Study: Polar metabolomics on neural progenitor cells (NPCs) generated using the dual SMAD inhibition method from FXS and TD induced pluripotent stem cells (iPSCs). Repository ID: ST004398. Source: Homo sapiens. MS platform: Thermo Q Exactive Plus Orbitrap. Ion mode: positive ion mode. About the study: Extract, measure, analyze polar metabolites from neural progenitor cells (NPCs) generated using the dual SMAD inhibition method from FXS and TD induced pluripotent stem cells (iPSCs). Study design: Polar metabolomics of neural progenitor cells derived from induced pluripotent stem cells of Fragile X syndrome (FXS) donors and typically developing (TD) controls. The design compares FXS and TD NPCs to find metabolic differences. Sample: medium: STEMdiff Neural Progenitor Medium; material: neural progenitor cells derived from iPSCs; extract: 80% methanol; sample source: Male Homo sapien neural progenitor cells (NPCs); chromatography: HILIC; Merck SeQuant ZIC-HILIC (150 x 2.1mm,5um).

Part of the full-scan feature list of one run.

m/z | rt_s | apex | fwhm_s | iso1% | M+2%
186.113 | 10 | 3.3e4 | 13 | - | -
148.090 | 15 | 9.4e4 | 40 | - | -
171.157 | 15 | 8.8e4 | 14 | - | -
229.202 | 15 | 5.6e4 | 12 | - | -
162.091 | 15 | 5.2e4 | 10 | - | -
286.958 | 15 | 5.1e4 | 17 | - | -
273.167 | 15 | 4.3e4 | 19 | - | -
185.154 | 15 | 4.2e4 | 12 | - | -
142.097 | 15 | 4.0e4 | 10 | - | -
244.933 | 15 | 3.5e4 | 10 | - | -
170.081 | 16 | 4.1e4 | 10 | - | -
208.100 | 19 | 4.7e4 | 9 | - | -
209.154 | 19 | 4.3e4 | 9 | - | -
105.034 | 20 | 4.7e4 | 19 | - | -
211.144 | 22 | 4.2e4 | 16 | - | -
112.112 | 22 | 4.0e4 | 10 | - | -
327.078 | 23 | 6.0e4 | 53 | - | -
81.070 | 23 | 4.0e4 | 19 | - | -
130.164 | 23 | 3.9e4 | 19 | - | -
231.149 | 25 | 9.2e4 | 73 | - | -
243.099 | 25 | 7.9e4 | 48 | - | -
160.901 | 25 | 7.9e4 | 13 | - | -
78.956 | 25 | 7.4e4 | 26 | - | -
116.118 | 25 | 6.4e4 | 36 | - | -
215.175 | 25 | 6.1e4 | 19 | - | -
162.066 | 25 | 6.1e4 | 17 | - | -
183.113 | 25 | 5.8e4 | 88 | - | -
352.182 | 25 | 5.7e4 | 29 | - | -
245.165 | 25 | 5.4e4 | 13 | - | -
170.137 | 25 | 5.3e4 | 16 | - | -
123.081 | 25 | 4.9e4 | 26 | - | -
103.131 | 25 | 4.7e4 | 22 | - | -
312.362 | 25 | 4.6e4 | 10 | - | -
228.123 | 25 | 4.4e4 | 20 | - | -
201.160 | 25 | 4.4e4 | 22 | - | -
321.264 | 25 | 4.0e4 | 29 | - | -
221.074 | 26 | 2.9e4 | 10 | - | -
178.109 | 28 | 6.8e4 | 25 | - | -
201.123 | 28 | 4.6e4 | 26 | - | -
79.042 | 28 | 4.6e4 | 9 | - | -
